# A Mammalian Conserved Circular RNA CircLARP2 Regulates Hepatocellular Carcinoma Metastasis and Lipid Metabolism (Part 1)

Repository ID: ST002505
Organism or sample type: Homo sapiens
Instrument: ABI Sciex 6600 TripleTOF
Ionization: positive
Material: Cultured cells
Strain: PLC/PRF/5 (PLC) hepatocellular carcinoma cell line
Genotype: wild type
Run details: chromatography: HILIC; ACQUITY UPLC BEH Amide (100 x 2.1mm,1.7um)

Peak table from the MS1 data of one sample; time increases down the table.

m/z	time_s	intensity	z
329.179	361	1.1e4	1
296.064	361	7.2e3	-
428.201	361	6.4e3	-
375.231	361	5.0e3	1
306.158	361	4.3e3	-
351.162	361	3.8e3	-
448.229	361	3.7e3	1
581.284	361	3.1e3	2
210.015	361	2.8e3	-
220.098	361	2.8e3	-
466.155	361	2.5e3	-
565.761	361	2.3e3	-
283.125	362	2.0e4	-
188.034	362	1.8e4	1
166.053	362	1.4e4	-
280.090	362	8.1e3	-
149.025	362	5.4e3	-
305.105	362	4.5e3	-
625.289	362	4.2e3	-
243.134	362	4.1e3	-
132.101	362	3.2e3	-
232.170	363	1.5e4	-
446.267	363	1.1e4	1
540.301	363	1.0e4	2
204.009	363	3.9e3	-
389.209	363	3.7e3	-
447.271	363	3.5e3	-
225.990	363	3.5e3	-
757.869	363	3.0e3	1
635.815	363	2.5e3	2
641.261	363	2.4e3	-
551.289	364	3.9e3	2
130.048	365	5.9e3	-
120.100	365	3.0e3	-
60.081	365	5.5e3	-
233.174	365	3.1e3	-
145.672	366	7.0e3	-
540.798	366	4.8e3	-
446.274	367	5.7e3	-
150.014	367	3.4e3	-
442.175	367	2.6e3	-
416.163	367	3.5e3	-
291.051	367	3.1e3	-
247.164	368	6.7e3	1
430.275	368	5.1e3	1
227.098	368	4.0e3	-
758.371	368	2.8e3	-
241.963	368	2.7e3	-
591.285	368	2.3e3	-
365.101	369	1.9e4	1
381.078	369	1.4e4	-
385.215	369	5.2e3	1
367.117	369	4.0e3	-
338.177	369	3.1e3	-
274.187	369	2.8e3	-
570.331	369	2.7e3	1
260.194	369	2.6e3	-
383.077	369	2.6e3	-
422.102	369	2.1e4	1
483.107	369	2.0e4	1
217.155	369	1.9e4	-
467.133	369	1.7e4	-
192.073	369	7.8e3	-
106.049	369	6.2e3	-
212.101	369	5.9e3	-
265.108	369	5.1e3	-
550.763	369	3.9e3	-
575.125	369	3.5e3	1
561.756	369	2.9e3	-
765.858	369	2.8e3	2
109.075	369	2.5e3	-
385.257	369	2.5e3	-
317.055	369	2.4e3	-
301.081	370	1.3e4	-
1078.541	370	9.8e3	1
150.058	370	8.0e3	-
1056.562	370	6.1e3	1
188.173	370	5.4e3	-
323.063	370	4.0e3	-
100.076	370	3.7e3	-
293.078	370	2.5e3	-
297.066	371	2.0e4	-
298.063	371	1.9e4	-
217.152	371	1.9e4	1
799.424	371	1.5e4	1
118.084	371	1.5e4	-
101.059	371	9.9e3	-
821.407	371	8.4e3	1
156.102	371	5.0e3	-
344.089	371	2.6e3	-
837.385	371	2.5e3	-
232.166	371	8.5e3	-
198.974	372	4.6e3	-
713.177	372	3.6e3	-
159.639	372	2.7e3	-
559.174	372	2.3e3	-
86.096	373	1.2e4	-
537.696	373	8.1e3	-
226.080	373	5.1e3	-
673.729	373	4.6e3	-
